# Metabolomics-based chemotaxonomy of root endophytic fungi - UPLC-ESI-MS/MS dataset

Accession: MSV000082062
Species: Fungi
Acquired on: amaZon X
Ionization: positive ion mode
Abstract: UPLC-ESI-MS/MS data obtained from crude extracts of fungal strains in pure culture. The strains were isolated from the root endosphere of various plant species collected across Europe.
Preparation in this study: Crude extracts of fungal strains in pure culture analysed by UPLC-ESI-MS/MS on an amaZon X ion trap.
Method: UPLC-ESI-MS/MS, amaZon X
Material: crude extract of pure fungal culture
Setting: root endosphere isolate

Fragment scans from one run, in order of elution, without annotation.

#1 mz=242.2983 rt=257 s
#m/z,norm. int.
107.117,350
121.117,257
123.048,349
137.153,246
140.073,247
154.133,606
163.092,445
223.032,400
223.880,187
224.200,1000

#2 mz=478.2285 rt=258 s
#m/z,norm. int.
268.063,139
284.041,255
364.090,168
368.091,1000
369.078,200
381.114,182
406.069,275
407.130,200
459.214,234
460.136,166

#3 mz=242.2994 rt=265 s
#m/z,norm. int.
109.145,236
124.110,263
140.079,541
151.070,248
163.127,474
205.114,446
206.152,375
207.103,325
223.002,576
224.134,1000

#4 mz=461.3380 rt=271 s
#m/z,norm. int.
316.088,307
334.104,250
401.086,48
415.205,205
419.181,53
433.180,315
441.156,66
442.140,49
443.153,1000
444.130,267

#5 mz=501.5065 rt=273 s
#m/z,norm. int.
210.094,47
254.047,65
296.083,99
338.117,192
356.087,1000
357.044,143
441.177,48
482.075,66
483.106,109
484.059,60

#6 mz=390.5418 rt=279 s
#m/z,norm. int.
240.010,60
292.070,77
346.039,87
347.107,1000
348.056,412
362.109,938
363.088,193
371.109,68
372.111,68
375.058,205

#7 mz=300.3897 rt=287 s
#m/z,norm. int.
123.112,153
166.104,137
167.117,58
168.189,56
179.180,54
184.130,1000
185.109,44
224.187,307
240.165,150
282.261,162

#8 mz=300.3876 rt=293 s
#m/z,norm. int.
123.100,169
166.139,78
167.168,94
184.113,1000
185.046,69
224.162,333
240.170,90
268.109,71
282.171,332
283.159,52

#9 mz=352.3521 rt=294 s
#m/z,norm. int.
208.120,147
232.069,106
250.073,137
251.037,36
268.054,156
304.065,248
316.108,351
317.092,39
334.134,1000
335.167,160

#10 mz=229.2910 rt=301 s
#m/z,norm. int.
115.072,47
123.138,41
125.125,56
151.143,271
153.058,49
169.088,312
179.074,70
197.071,1000
211.088,309
215.084,39

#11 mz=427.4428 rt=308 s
#m/z,norm. int.
203.003,144
247.080,1000
248.104,135
392.090,24
410.108,173
411.070,29

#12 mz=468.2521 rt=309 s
#m/z,norm. int.
245.038,88
360.140,288
361.089,47
378.136,170
379.140,50
419.175,43
432.137,44
449.238,41
450.125,1000
451.111,265

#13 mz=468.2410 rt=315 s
#m/z,norm. int.
302.105,53
360.088,513
361.090,152
378.095,276
379.094,73
390.101,58
432.188,50
450.127,1000
451.158,254
452.098,61

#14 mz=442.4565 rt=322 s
#m/z,norm. int.
328.091,41
346.092,28
388.119,206
389.182,91
390.158,29
392.107,32
406.127,256
407.120,67
424.156,1000
425.137,228

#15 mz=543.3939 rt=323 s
#m/z,norm. int.
253.108,45
306.142,40
338.089,136
339.047,21
398.089,1000
399.083,151
400.110,28
483.174,65

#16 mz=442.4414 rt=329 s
#m/z,norm. int.
262.110,23
326.097,111
406.193,48
424.152,1000
425.118,238
426.188,41

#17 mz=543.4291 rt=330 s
#m/z,norm. int.
167.984,41
253.020,93
338.101,123
339.111,26
398.080,1000
399.092,157
480.042,37
483.169,137
484.132,27
526.106,22

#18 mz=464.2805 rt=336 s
#m/z,norm. int.
302.100,79
344.093,47
374.115,1000
375.131,196
386.115,54
404.110,88
446.137,432
447.131,117

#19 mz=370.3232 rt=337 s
#m/z,norm. int.
204.088,127
222.102,605
240.088,185
316.120,1000
317.118,244
324.119,311
334.149,750
335.109,157
342.142,583
343.133,126

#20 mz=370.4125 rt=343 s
#m/z,norm. int.
222.078,652
240.098,157
274.161,106
316.154,220
324.151,410
334.112,228
342.120,656
343.203,124
352.123,1000
353.113,173

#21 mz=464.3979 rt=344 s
#m/z,norm. int.
302.109,77
303.169,23
344.112,32
374.129,1000
375.134,222
376.098,24
386.110,42
404.094,88
446.117,164
447.105,36

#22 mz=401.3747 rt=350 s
#m/z,norm. int.
215.175,57
253.220,55
319.190,57
337.279,135
347.202,112
353.253,73
365.257,514
366.171,79
383.242,1000
384.192,332

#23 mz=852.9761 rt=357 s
#m/z,norm. int.
398.291,236
399.316,60
560.312,21
706.405,1000
707.374,416
708.408,105

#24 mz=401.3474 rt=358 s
#m/z,norm. int.
147.077,104
337.197,71
347.209,84
355.251,108
356.041,63
365.180,445
366.202,100
382.147,129
383.188,1000
384.244,158

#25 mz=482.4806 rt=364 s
#m/z,norm. int.
286.010,725
287.040,144
434.140,403
435.148,179
446.112,206
447.163,168
463.078,54
464.139,1000
465.126,598
466.260,55

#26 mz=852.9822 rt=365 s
#m/z,norm. int.
398.294,157
433.182,93
638.032,99
706.382,1000
707.402,345
708.414,182
832.302,98
833.241,156
834.246,159
835.152,107

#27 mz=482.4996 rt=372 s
#m/z,norm. int.
286.049,191
327.010,201
328.085,105
434.109,96
447.123,115
463.179,160
464.141,436
465.062,1000
465.826,66
466.090,227

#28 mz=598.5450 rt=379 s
#m/z,norm. int.
327.053,264
328.045,164
424.137,189
442.078,353
465.078,1000
466.084,462
483.058,812
484.038,192
580.041,350
581.133,149

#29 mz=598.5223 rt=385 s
#m/z,norm. int.
296.063,168
327.046,252
328.105,224
424.106,183
442.065,329
465.066,943
466.116,304
483.026,1000
579.923,281
581.081,131

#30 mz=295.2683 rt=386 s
#m/z,norm. int.
156.057,28
179.032,172
181.078,243
240.028,40
259.307,33
275.076,270
275.295,22
275.881,43
277.099,1000
278.138,78
